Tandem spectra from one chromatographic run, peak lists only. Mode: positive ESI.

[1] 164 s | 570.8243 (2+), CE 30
123.1166: 402, 133.0863: 255, 159.0656: 97, 176.0909: 71, 202.1074: 227, 216.1227: 999, 217.1250: 107, 267.1760: 72, 284.6847: 125, 285.1787: 70, 346.1491: 107, 356.7027: 215, 360.1650: 98, 363.2152: 101, 391.7460: 122, 463.7669: 422, 464.2683: 171, 570.8245: 286, 629.3276: 154, 843.4557: 266, 844.4462: 133, 1053.9778: 87

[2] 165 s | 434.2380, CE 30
50.9383: 369, 74.0968: 490, 88.1119: 999, 97.0644: 514, 99.0435: 491, 135.1164: 342

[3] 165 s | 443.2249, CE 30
59.0603: 891, 88.1117: 999, 97.0658: 801, 426.3228: 777

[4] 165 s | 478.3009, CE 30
59.0604: 314, 84.8874: 387, 103.1368: 321, 225.9925: 345, 337.2736: 999, 387.1579: 357

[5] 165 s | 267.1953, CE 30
94.0148: 497, 100.1400: 502, 109.1005: 746, 113.9428: 469, 123.0801: 982, 129.8434: 555, 169.0876: 999, 171.1001: 539, 216.8262: 705

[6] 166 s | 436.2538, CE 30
97.0649: 999, 129.0789: 974, 157.1002: 879, 244.0822: 739

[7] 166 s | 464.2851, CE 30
97.0641: 819, 99.0438: 802, 123.0803: 999, 128.9940: 687, 151.9102: 546

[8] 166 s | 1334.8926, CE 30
166.1596: 71, 184.1697: 250, 202.1077: 62, 285.1801: 66, 302.1970: 62, 385.2693: 189, 467.3474: 90, 668.4508: 117, 750.5255: 83, 841.6341: 33, 868.5682: 38, 951.6277: 94, 1033.7117: 98, 1234.8059: 53, 1334.8895: 999

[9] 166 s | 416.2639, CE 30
59.0603: 465, 88.1119: 999, 119.0859: 756, 179.1604: 479, 406.1346: 497

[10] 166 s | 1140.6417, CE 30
123.1166: 323, 159.0656: 165, 216.1228: 999, 268.1895: 118, 298.2028: 403, 346.1541: 133, 360.1686: 248, 480.1710: 128, 926.5151: 345, 1140.6511: 715

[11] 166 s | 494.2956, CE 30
59.0605: 999, 59.4531: 839, 141.4506: 855, 152.6165: 980, 230.1623: 790, 245.6079: 797, 279.5168: 718, 335.8286: 733

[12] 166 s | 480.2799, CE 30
57.8400: 848, 61.7302: 853, 113.0593: 999, 135.3233: 858, 178.8757: 943

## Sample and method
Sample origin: Caenorhabditis elegans
Instrument: Thermo Orbitrap ID-X Tribrid
Material: whole worms (day 1 adults)
Method: positive mode lipidomics, C18
Time: day 1 adult
Medium: NGM plates with OP50, 51 mM NaCl
Genotype: osm-8(dr170) mutant
Sample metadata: sample source: C.Elegans tissue
Study: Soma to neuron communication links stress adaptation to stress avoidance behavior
